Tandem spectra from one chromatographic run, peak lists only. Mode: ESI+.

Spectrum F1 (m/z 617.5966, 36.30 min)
320.3502 10000
532.4545 640
557.2120 520
558.3425 641
559.6946 1082
573.3616 402
599.6005 1316
600.5794 1089

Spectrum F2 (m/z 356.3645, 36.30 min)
95.0852 1383
121.9695 962
128.9538 2519
144.9264 1596
176.1814 871
241.0601 1034
249.2296 960
283.7398 891
285.0111 1948
286.0093 2536
287.0056 1946
295.2984 1853
299.1656 845
326.3438 1199
338.3423 9895
339.3256 10000

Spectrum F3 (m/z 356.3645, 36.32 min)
230.2564 553
268.1548 711
272.2505 417
295.3699 1279
296.3309 616
301.0051 493
310.2407 549
338.4156 8931
339.4192 10000

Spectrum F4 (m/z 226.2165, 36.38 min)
86.0453 10000
100.1383 1359
102.1321 491
138.0004 1170
155.9515 1044
164.1701 919
166.1704 8037
167.1297 5015
169.2192 1870
170.1123 2302
194.1896 1666
198.2364 3772
208.1517 9683

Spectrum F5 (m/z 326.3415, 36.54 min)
99.0323 991
113.0768 858
123.1276 702
138.0553 1721
175.0424 925
183.0741 910
240.2418 1956
251.0080 10000
266.1806 3134
267.2186 2047
268.2187 1142
269.2623 730
270.2575 704
290.2292 1058
291.3505 795
298.3416 2282
308.2603 4910
309.3021 3988

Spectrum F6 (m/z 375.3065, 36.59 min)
207.1085 10000
263.1581 6665
319.2834 1382
357.3551 807

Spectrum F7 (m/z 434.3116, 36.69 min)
160.9894 1767
209.1141 1136
210.9898 1729
305.3717 1288
322.9767 9322
325.0876 1860
336.3897 1313
358.6747 1373
374.4078 1901
375.2167 1196
376.3493 3625
379.3523 1558
388.4378 1644
390.1700 1595
391.1518 2760
416.4534 10000
417.4539 2493
423.6767 1465

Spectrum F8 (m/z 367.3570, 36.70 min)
95.0850 1777
97.1009 2393
107.0854 876
109.1009 4998
111.1168 1909
121.1011 1177
123.1168 2888
125.0960 1603
125.1323 1138
135.1173 964
137.1323 1202
149.1322 2729
151.1478 1937
163.1482 854
177.1640 980
191.1786 1437
349.3458 1295
367.3527 10000

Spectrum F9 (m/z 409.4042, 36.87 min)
109.0562 1427
111.1069 573
123.0659 1172
125.0257 757
137.1103 549
151.1607 1305
165.0910 690
177.1588 520
179.0422 605
207.1784 800
233.1925 517
343.4080 544
349.3488 763
351.4316 698
353.3195 1591
373.4365 1288
391.4193 10000
392.4252 1018

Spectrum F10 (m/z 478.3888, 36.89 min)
151.1431 509
163.1264 507
191.1936 828
237.2535 498
264.2477 496
300.3659 10000
371.3372 665
381.4244 493
392.9040 804
404.7222 817
419.2981 2094
421.3222 650
423.4310 1344
432.5179 691
442.0507 557
443.4584 760
460.5529 7734
461.5127 4456

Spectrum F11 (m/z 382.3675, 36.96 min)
90.9746 392
111.1165 381
113.0599 1203
128.9538 629
228.7742 390
270.3153 1063
282.3153 698
288.8738 420
320.1507 444
322.3467 7837
323.3313 3574
354.3734 618
364.3565 1859
370.2580 469
382.3703 10000

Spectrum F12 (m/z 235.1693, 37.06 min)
95.0611 796
108.9868 876
113.0089 1790
118.0412 10000
128.9478 878
151.1585 1575
159.0637 1404
165.1411 1250
175.0417 1655
177.0416 1019
179.0972 5503
179.9971 417
189.1469 2256
193.1239 2100
217.1757 6504

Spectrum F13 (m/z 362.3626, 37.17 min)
141.1423 955
151.0721 818
163.1598 1043
165.9581 934
195.1134 856
201.1945 897
227.2817 1008
237.2729 947
264.2444 1316
270.2358 3047
271.0994 1246
287.3388 2327
306.8488 3362
318.1401 2673
320.1621 1649
321.1454 1047
344.2583 6279
345.3307 10000

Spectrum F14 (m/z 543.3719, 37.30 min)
255.3186 777
337.2501 1267
411.4291 800
417.3656 808
458.1175 1735
459.2096 914
461.3299 822
469.4326 1831
482.9444 1084
484.8185 737
485.7816 2126
487.4764 3477
496.4764 1621
498.3936 4292
508.5068 3879
525.5001 10000
526.3947 7295
534.1403 750

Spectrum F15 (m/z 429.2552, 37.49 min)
235.2041 765
303.2385 1724
309.2788 622
313.3238 662
318.9570 4607
341.0789 4968
341.9987 888
345.1310 1125
359.1462 1741
369.2691 859
371.0016 2134
373.2948 10000
383.3922 674
393.4168 2522
402.0917 1095
411.2907 6240
412.1804 1115
420.7883 591

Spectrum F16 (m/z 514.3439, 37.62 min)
402.2593 1859
458.3543 10000
459.3413 688

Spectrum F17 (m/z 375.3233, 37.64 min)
95.1290 918
108.9753 874
148.9842 1011
151.1183 877
205.1492 1708
207.1474 1111
231.2616 1201
263.1584 1621
289.8698 1110
291.1697 1407
293.2498 1868
302.1722 1495
312.8177 882
315.0308 2043
318.2414 913
333.2181 1216
357.3217 10000
358.3293 3384

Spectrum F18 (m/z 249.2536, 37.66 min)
95.1043 402
118.1230 2952
132.0796 10000
176.1421 486
231.2921 1052
232.1523 444

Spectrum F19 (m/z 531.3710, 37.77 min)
345.3906 717
401.1971 642
446.2502 782
455.3738 595
469.4732 750
471.3235 2568
473.4895 1863
475.4885 2729
485.4677 1105
486.3840 1538
487.6566 1092
496.5585 1024
498.5823 667
500.3973 756
508.1035 679
512.6091 712
513.5378 10000
514.4631 1460

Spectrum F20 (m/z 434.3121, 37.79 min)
246.2041 1036
275.3309 1428
290.7681 943
321.0287 2853
322.0626 1005
323.1243 8735
324.0450 1461
325.0552 2134
349.0501 2161
359.2123 1827
374.4251 2774
376.3035 3610
377.3057 1749
389.1799 2148
416.2499 10000
417.3295 7236
428.4251 1203
429.3797 985

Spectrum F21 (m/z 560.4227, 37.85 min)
155.0277 943
441.3421 1604
473.3566 10000
475.3358 2557
476.2917 1592
497.0522 1099
498.2397 1509
500.4785 1053
501.5085 1524
502.6015 2465
504.4363 1117
515.4072 7461
516.2998 2000
519.2689 922
525.6849 1033
541.3887 2636
542.4653 7539
543.3979 4678

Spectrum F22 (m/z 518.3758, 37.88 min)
361.1924 6763
417.2553 10000
473.3174 4939

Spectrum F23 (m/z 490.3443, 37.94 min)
371.3266 1678
392.2683 1333
402.4565 1351
404.8749 1976
405.4855 1812
408.6819 1169
414.6819 1038
427.5149 1266
429.4139 1502
430.3342 4343
433.5147 1451
434.4756 2911
454.4828 2072
461.0372 1317
462.2594 2009
472.4907 10000
473.4243 7824
482.4454 1364

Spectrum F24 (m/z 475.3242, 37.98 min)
306.1335 896
307.1350 588
361.1922 1155
362.1959 7021
363.1987 10000
418.2579 1648
419.2615 5317
475.3250 983

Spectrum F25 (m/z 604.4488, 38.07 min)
132.0460 10000
473.4535 2939
522.5749 501
544.4000 833
546.4386 783
559.7493 682
573.3101 461
586.4548 2377
587.4633 1859

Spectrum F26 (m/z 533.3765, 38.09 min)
418.3761 438
459.5134 1289
473.5348 10000
474.4856 4873
475.4875 406
477.4982 457
515.5508 3809
516.5040 850
525.1071 820

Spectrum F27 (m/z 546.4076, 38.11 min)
461.2324 865
473.5237 10000
485.8916 458
486.7639 582
488.5370 420
490.4134 486
528.5787 1345
529.5069 3784

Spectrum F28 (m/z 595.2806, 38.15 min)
239.2131 4265
321.9784 2715
535.4821 478
577.6472 3557
578.4566 10000

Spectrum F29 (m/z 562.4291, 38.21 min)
269.1549 981
329.1027 3505
407.1800 1737
411.4477 1009
456.2578 971
467.2013 10000
475.4968 3531
476.3927 3797
477.3560 974
484.1813 1279
497.6656 2696
502.5204 3829
517.6041 1492
527.4457 2335
543.7410 2557
544.5878 7405
545.5073 6283
554.0722 1002

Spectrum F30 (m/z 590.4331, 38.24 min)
283.2689 846
383.8133 625
477.4339 649
478.4611 704
505.0022 1587
509.4622 1165
519.5124 748
530.5101 2695
532.3472 825
535.3558 541
545.6365 721
547.0026 1432
547.8481 861
554.8688 526
564.7218 1537
572.5835 5205
573.5565 10000
582.0624 874

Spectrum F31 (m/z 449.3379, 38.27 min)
95.0851 5450
109.1008 8355
123.1168 10000
137.1339 5317
143.9125 3722
151.1469 4180
160.8836 3527
171.8566 3548
176.1632 3571
218.1494 4278
256.1437 3513
323.8894 3757
362.8551 3704
395.7175 3392
431.4417 5597

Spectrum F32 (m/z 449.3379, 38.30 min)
122.9729 583
165.0918 426
279.1982 443
364.9914 456
376.3169 469
389.2727 1821
391.4442 1156
403.4091 771
404.4292 1165
405.9462 404
431.3394 10000
432.4470 1525
433.1758 577

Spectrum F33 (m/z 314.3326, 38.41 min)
82.1082 1438
117.0873 1826
155.1991 2377
186.1092 2053
195.1194 2085
196.2295 1798
216.2575 1886
220.9690 2206
229.0312 5186
237.1842 1580
256.2610 1790
257.0099 2318
268.2922 3945
269.2080 1465
272.2745 4277
273.2830 2393
297.2877 10000
299.2376 2260

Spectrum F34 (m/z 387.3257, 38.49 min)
173.1572 1000
201.1140 10000
219.2390 648
329.2050 416
369.4080 1603

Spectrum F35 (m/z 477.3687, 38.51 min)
102.1171 952
165.0750 411
209.1531 689
256.1248 529
267.1635 685
318.3705 609
349.2309 473
393.2216 1107
418.4540 704
419.4411 2146
445.4678 406
459.5516 10000
460.4537 3110
469.0745 515

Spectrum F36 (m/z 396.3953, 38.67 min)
127.0044 479
193.1863 407
232.2396 754
240.2411 561
251.2928 499
282.3349 1367
284.3449 2277
309.2255 616
318.3067 413
337.3345 687
338.3284 493
350.4331 429
351.2420 538
364.3575 983
368.3728 744
378.3419 10000
379.3687 1710

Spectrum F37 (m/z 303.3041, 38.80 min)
81.0424 1992
94.9969 2430
108.9817 2510
121.0731 2551
123.0136 1963
134.9977 7549
137.0986 1635
149.0616 6792
163.0645 7017
177.1823 3071
191.0994 3462
205.1395 3623
207.1305 2484
219.1288 3010
221.2477 3081
233.2157 3643
247.2278 3613
303.3001 10000

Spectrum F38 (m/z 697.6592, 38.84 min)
237.1080 1744
360.3227 3373
429.4220 6132
466.5256 3000
527.2150 2374
586.4545 3042
599.8318 8541
600.5833 6726
612.2393 5096
613.5143 4462
622.4521 2195
637.5502 2341
638.6669 2231
639.6350 3473
653.5344 3144
655.8343 2390
679.4792 2135
680.5104 10000

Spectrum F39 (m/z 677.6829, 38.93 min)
338.3950 4849
339.3573 10000
340.4081 5879
659.7335 535
661.6696 456

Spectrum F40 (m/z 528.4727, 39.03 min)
166.9731 1291
207.2420 999
331.1648 975
337.4000 1041
405.7266 1528
416.7868 1484
442.8229 2410
446.7520 926
465.2965 2317
468.3388 1189
469.7085 1247
470.3933 4580
473.1720 2487
483.7833 1335
484.9593 1969
510.4405 6461
511.4716 10000
520.5638 957

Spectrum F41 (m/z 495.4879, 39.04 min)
109.1010 714
128.9533 696
157.8971 10000
360.3220 1019
383.1418 940
439.1989 1201
454.6679 446
471.9507 412

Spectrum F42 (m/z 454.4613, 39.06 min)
128.9537 1727
132.1224 711
168.0214 691
270.1370 599
300.6730 579
319.0381 596
342.0662 755
363.6848 538
394.1341 568
422.3972 2043
448.0544 589
454.4658 10000

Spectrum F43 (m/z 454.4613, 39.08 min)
349.4158 624
370.2137 540
391.2440 447
393.2383 497
394.3690 1554
398.3796 751
409.4288 445
419.1498 411
422.4882 1542
436.4150 3738
437.3734 10000

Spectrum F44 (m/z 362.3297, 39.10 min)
110.1312 914
122.9755 1684
135.0549 1570
147.0569 779
149.1179 1419
175.1172 1874
176.1989 2557
248.2666 937
251.1864 1041
258.9300 737
277.0202 1120
280.0543 650
283.1770 1002
293.1436 868
305.1992 1837
306.2423 3165
344.2964 10000
345.3031 1445

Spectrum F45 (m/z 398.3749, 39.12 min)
128.0696 3061
128.9527 5933
133.8422 2107
138.8857 1786
172.8478 2381
310.3066 2361
335.6616 2221
340.8831 2717
380.3886 10000

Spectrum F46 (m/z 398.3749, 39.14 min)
128.0890 435
184.1552 643
199.0434 576
259.1373 425
286.2812 702
298.2040 419
299.1311 4023
301.2161 464
309.3210 514
314.1162 715
338.3823 1998
342.4029 828
345.3064 400
352.3749 987
362.2882 426
363.3816 1017
366.3562 400
380.4154 10000

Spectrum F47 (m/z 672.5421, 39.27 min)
475.4877 4277
476.5573 616
500.5083 406
501.5213 1024
556.6576 646
560.4942 10000
561.4794 720
612.6257 2844
613.7523 928
627.5653 672
655.6268 983
657.6179 415

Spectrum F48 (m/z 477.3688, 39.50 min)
102.1296 862
209.2110 840
337.3617 529
365.3093 634
392.2269 1138
393.1714 974
403.4384 994
414.9685 638
417.2682 1713
419.3955 1173
420.4006 627
421.3507 900
445.3931 515
447.6856 704
458.7056 1301
459.4695 10000
460.4312 2969
468.9427 994

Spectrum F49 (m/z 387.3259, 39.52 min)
173.1099 542
201.1382 10000
219.1638 991
369.3607 2671
370.3809 551

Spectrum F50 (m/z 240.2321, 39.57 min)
86.0671 3308
95.0915 906
126.0650 793
141.1057 1042
150.1226 773
164.1882 981
166.1620 1043
167.1241 1191
180.1594 3245
181.1082 2974
194.1529 955
195.2391 1501
196.1198 1025
199.1783 843
206.2473 1964
212.1328 826
222.2516 10000
223.1223 4736

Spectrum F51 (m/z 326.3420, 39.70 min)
132.0341 700
175.0040 941
177.1372 595
183.0828 1098
241.9908 859
250.9967 10000
266.0451 674
267.1454 1312
268.2923 895
279.9943 511
284.2703 484
290.2804 600
308.3357 2766
309.2203 1736

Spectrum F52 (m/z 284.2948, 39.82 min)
95.0040 802
97.1134 1002
111.0890 839
128.9992 1800
134.0191 733
170.1057 855
196.1002 1264
209.1995 920
210.1488 899
224.1855 2278
226.1120 1859
239.2268 4596
240.1103 1443
240.8711 1354
242.1157 1179
256.1163 806
266.3048 10000
267.2945 4090

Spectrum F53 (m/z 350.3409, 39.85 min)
86.0579 2823
138.1529 1075
150.0204 1063
168.1882 1159
178.1251 1486
220.2580 1189
235.2054 1150
253.0626 1586
262.1485 1461
264.9371 1231
266.0660 1333
276.2198 1566
277.1822 1560
288.2923 1432
291.2068 926
305.3067 1198
308.3109 2032
332.3574 10000

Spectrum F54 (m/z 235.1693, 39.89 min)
118.1016 10000
123.1359 1764
149.1143 589
179.1625 1252
193.0839 616
207.2241 655
217.2642 4385
218.2244 674

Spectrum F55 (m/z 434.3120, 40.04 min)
235.1734 2450
280.2994 1663
284.8326 2505
311.3792 1910
321.1642 2763
321.9820 1727
322.9413 7303
324.9608 3254
339.2516 3032
349.0227 1186
374.3497 3030
375.2765 1176
376.3776 3589
377.4313 1688
378.3496 1553
390.2933 2092
416.3730 10000
417.4037 7090

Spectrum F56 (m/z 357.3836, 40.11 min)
312.3685 10000
339.2498 1423

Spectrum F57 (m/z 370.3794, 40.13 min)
109.8993 510
111.0437 1179
111.0959 566
128.9532 914
129.0554 1196
195.0366 717
213.9742 407
217.2716 555
245.9611 581
268.2648 1005
275.0942 450
277.0265 832
293.9341 454
353.3604 10000

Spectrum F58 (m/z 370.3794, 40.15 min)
129.0662 440
147.0349 501
241.2051 567
259.2264 2815
268.2649 434
283.0967 706
326.3375 3613
353.3971 10000
354.2485 625
355.1531 1125

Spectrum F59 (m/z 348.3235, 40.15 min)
112.0762 328
115.0343 212
115.0426 302
128.9543 374
142.0280 273
201.2039 272
223.0365 307
226.7779 323
231.7424 285
277.8804 270
280.8029 220
348.3254 10000

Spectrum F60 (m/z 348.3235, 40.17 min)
104.0905 1312
111.1012 2364
151.0182 4645
181.0302 2019
192.2264 2248
224.1084 1313
237.0250 1755
253.2968 3869
260.1792 1583
268.1863 2276
271.2329 1605
284.9519 1299
287.1770 1368
290.1245 4091
303.1796 1735
320.9865 1801
322.8457 1376
330.2963 10000

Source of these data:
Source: Homo sapiens
Instrument: LTQ Orbitrap Velos
Time: 0 h
Material: primary lung fibroblasts
Treatment: mock infection (no virus)
Method: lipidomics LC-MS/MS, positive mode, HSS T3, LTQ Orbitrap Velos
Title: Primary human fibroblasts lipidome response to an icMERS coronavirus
